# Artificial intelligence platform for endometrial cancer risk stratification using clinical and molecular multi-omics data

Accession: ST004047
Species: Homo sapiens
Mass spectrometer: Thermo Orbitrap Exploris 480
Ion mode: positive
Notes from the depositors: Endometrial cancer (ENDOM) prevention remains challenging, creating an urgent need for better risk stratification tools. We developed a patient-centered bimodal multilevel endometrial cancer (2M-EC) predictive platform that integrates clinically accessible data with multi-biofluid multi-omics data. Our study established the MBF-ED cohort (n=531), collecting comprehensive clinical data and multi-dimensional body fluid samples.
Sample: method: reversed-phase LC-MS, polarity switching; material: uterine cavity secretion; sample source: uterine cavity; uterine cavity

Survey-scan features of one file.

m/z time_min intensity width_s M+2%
854.930 4.04 8.6e6 3 -
733.227 4.04 8.3e6 5 -
1025.915 4.04 8.3e6 5 -
641.700 4.04 8.1e6 3 -
619.192 4.04 7.8e6 4 -
619.067 4.04 7.2e6 4 -
641.575 4.04 7.1e6 4 -
1026.316 4.04 6.9e6 6 -
732.941 4.04 6.6e6 5 -
641.449 4.04 6.3e6 3 -
618.941 4.04 5.7e6 4 -
695.358 4.04 5.6e6 4 -
641.826 4.04 5.4e6 4 -
732.798 4.04 4.8e6 3 -
78.882 4.04 4.8e6 4 -
1001.098 4.04 4.6e6 7 27
1026.517 4.04 4.4e6 5 -
78.898 4.04 4.4e6 4 -
1001.300 4.04 4.3e6 9 16
676.493 4.04 4.3e6 3 -
997.501 4.04 4.1e6 6 -
1000.894 4.04 3.8e6 5 67
78.866 4.04 3.8e6 4 -
694.642 4.04 3.6e6 4 -
733.657 4.04 3.6e6 5 -
78.914 4.04 3.6e6 4 -
92.048 4.04 3.4e6 5 -
695.500 4.04 3.3e6 5 -
707.503 4.04 3.2e6 4 -
618.816 4.04 3.2e6 3 -
1005.491 4.04 3.2e6 4 -
810.414 4.04 3.2e6 4 -
70.013 4.04 3.1e6 67 -
854.763 4.04 3.0e6 3 -
1025.514 4.04 3.0e6 4 -
1004.689 4.04 2.8e6 5 53
1004.488 4.04 2.7e6 6 -
831.585 4.04 2.6e6 5 -
1004.086 4.04 2.5e6 3 -
641.324 4.04 2.4e6 3 -
574.292 4.04 2.4e6 3 -
619.568 4.04 2.3e6 5 -
707.646 4.04 2.3e6 4 -
831.410 4.04 2.3e6 5 -
707.788 4.04 2.3e6 3 -
78.930 4.04 2.3e6 4 -
653.589 4.04 2.1e6 3 -
92.066 4.04 2.1e6 5 -
634.198 4.04 2.1e6 4 -
844.927 4.04 2.0e6 3 -
676.350 4.04 2.0e6 3 -
608.313 4.04 2.0e6 5 -
707.218 4.04 2.0e6 5 -
676.780 4.04 1.9e6 3 -
724.511 4.04 1.8e6 5 -
990.500 4.04 1.8e6 6 -
990.100 4.04 1.8e6 4 -
825.585 4.04 1.7e6 5 -
639.325 4.04 1.7e6 5 -
679.349 4.04 1.7e6 3 -
676.636 4.04 1.6e6 5 -
990.301 4.04 1.6e6 3 -
97.991 4.04 1.6e6 98 -
1007.909 4.04 1.5e6 5 -
91.973 4.04 1.5e6 4 -
984.501 4.04 1.4e6 6 -
1030.109 4.04 1.4e6 6 -
756.377 4.04 1.4e6 3 -
1008.882 4.04 1.4e6 3 -
78.850 4.04 1.4e6 3 -
724.366 4.04 1.4e6 7 -
152.070 4.04 1.4e6 3 -
608.063 4.04 1.4e6 5 -
523.273 4.04 1.4e6 3 -
718.222 4.04 1.3e6 5 -
718.074 4.04 1.3e6 6 -
815.419 4.04 1.3e6 3 -
703.789 4.04 1.2e6 6 -
92.085 4.04 1.2e6 4 -
720.082 4.04 1.2e6 5 -
825.418 4.04 1.2e6 5 -
1007.096 4.04 1.2e6 3 -
502.864 4.04 1.2e6 5 -
820.586 4.04 1.2e6 6 -
697.359 4.04 1.0e6 4 -
560.692 4.04 9.4e5 3 -
139.075 4.04 8.7e5 4 -
818.747 4.04 7.9e5 3 -
997.700 4.05 1.4e7 5 -
998.301 4.05 1.3e7 5 -
198.076 4.05 1.2e7 4 -
140.002 4.05 1.2e7 137 -
855.097 4.05 8.8e6 5 -
1026.116 4.05 8.5e6 4 -
998.502 4.05 7.3e6 5 -
1025.715 4.05 7.0e6 5 -
718.114 4.05 6.4e6 3 -
717.864 4.05 6.1e6 4 -
196.094 4.05 5.6e6 4 -
158.012 4.05 5.5e6 133 -
287.100 4.05 5.1e6 5 -
92.010 4.05 5.0e6 5 -
717.613 4.05 4.3e6 4 -
110.412 4.05 4.3e6 5 -
536.327 4.05 4.2e6 4 -
110.390 4.05 4.2e6 5 -
92.029 4.05 4.2e6 5 -
1001.502 4.05 3.9e6 10 -
91.992 4.05 3.6e6 4 -
110.435 4.05 3.4e6 5 -
541.282 4.05 3.3e6 3 -
110.368 4.05 3.2e6 5 -
86.060 4.05 3.2e6 8 -
1004.288 4.05 3.2e6 5 -
810.582 4.05 2.9e6 3 -
1002.699 4.05 2.7e6 5 -
695.644 4.05 2.6e6 4 -
80.050 4.05 2.5e6 137 -
707.361 4.05 2.3e6 3 -
398.221 4.05 2.2e6 3 -
110.457 4.05 1.9e6 5 -
156.102 4.05 1.9e6 5 -
834.419 4.05 1.8e6 11 -
252.084 4.05 1.8e6 3 -
990.701 4.05 1.8e6 4 -
874.414 4.05 1.8e6 5 -
1005.892 4.05 1.7e6 6 -
882.272 4.05 1.6e6 4 -
834.250 4.05 1.6e6 8 -
820.751 4.05 1.6e6 5 -
543.615 4.05 1.6e6 3 -
845.259 4.05 1.5e6 4 -
845.095 4.05 1.5e6 4 -
699.642 4.05 1.4e6 5 -
985.097 4.05 1.4e6 5 -
615.568 4.05 1.4e6 5 -
1007.508 4.05 1.3e6 8 -
837.073 4.05 1.3e6 3 -
1004.891 4.05 1.3e6 7 -
1014.111 4.05 1.2e6 5 -
1009.090 4.05 1.2e6 4 -
615.816 4.05 1.2e6 3 -
84.044 4.05 1.2e6 74 -
1003.887 4.05 1.1e6 6 -
1013.704 4.05 1.1e6 7 -
110.346 4.05 1.1e6 5 -
653.840 4.05 1.0e6 5 -
839.595 4.05 1.0e6 3 -
110.479 4.05 9.6e5 5 -
639.198 4.05 8.9e5 7 -
839.762 4.05 8.1e5 3 -
269.147 4.06 8.4e6 5 -
79.018 4.06 6.1e6 90 -
574.693 4.06 4.9e6 4 -
265.118 4.06 3.6e6 5 -
720.225 4.06 2.3e6 4 -
619.692 4.06 2.2e6 6 -
1014.310 4.06 1.8e6 3 -
630.323 4.06 1.5e6 5 -
175.985 4.06 1.5e6 226 -
495.241 4.06 1.4e6 4 -
1030.312 4.06 1.4e6 4 -
180.065 4.06 1.3e6 4 -
789.241 4.06 1.2e6 5 -
1058.529 4.06 1.2e6 4 -
830.906 4.06 1.2e6 5 -
219.170 4.06 1.2e6 5 -
720.366 4.06 1.1e6 7 -
1030.712 4.06 1.1e6 7 -
837.241 4.06 1.1e6 3 -
130.050 4.06 1.1e6 7 -
996.304 4.06 8.4e5 9 -
247.165 4.07 3.7e6 5 -
648.369 4.07 2.6e6 3 -
956.483 4.07 2.4e6 3 -
994.907 4.07 2.3e6 5 -
98.512 4.07 2.3e6 119 -
138.091 4.07 2.3e6 7 -
490.286 4.07 1.9e6 4 -
661.546 4.07 1.6e6 4 -
724.654 4.07 1.6e6 3 -
190.090 4.07 1.4e6 3 -
871.117 4.07 1.3e6 4 -
1008.110 4.07 1.2e6 6 -
1013.491 4.07 1.0e6 6 -
83.086 4.07 9.8e5 17 -
820.918 4.07 9.4e5 7 -
1028.305 4.07 8.7e5 5 -
418.205 4.08 1.1e7 3 -
459.280 4.08 1.0e7 3 -
497.236 4.08 5.4e6 3 -
396.223 4.08 3.6e6 3 -
604.299 4.08 3.1e6 3 -
834.922 4.08 2.8e6 3 -
154.123 4.08 2.3e6 3 -
397.226 4.08 2.2e6 3 -
995.109 4.08 1.6e6 5 -
609.817 4.08 1.4e6 3 -
1006.094 4.08 1.3e6 6 -
1010.095 4.08 1.2e6 9 -
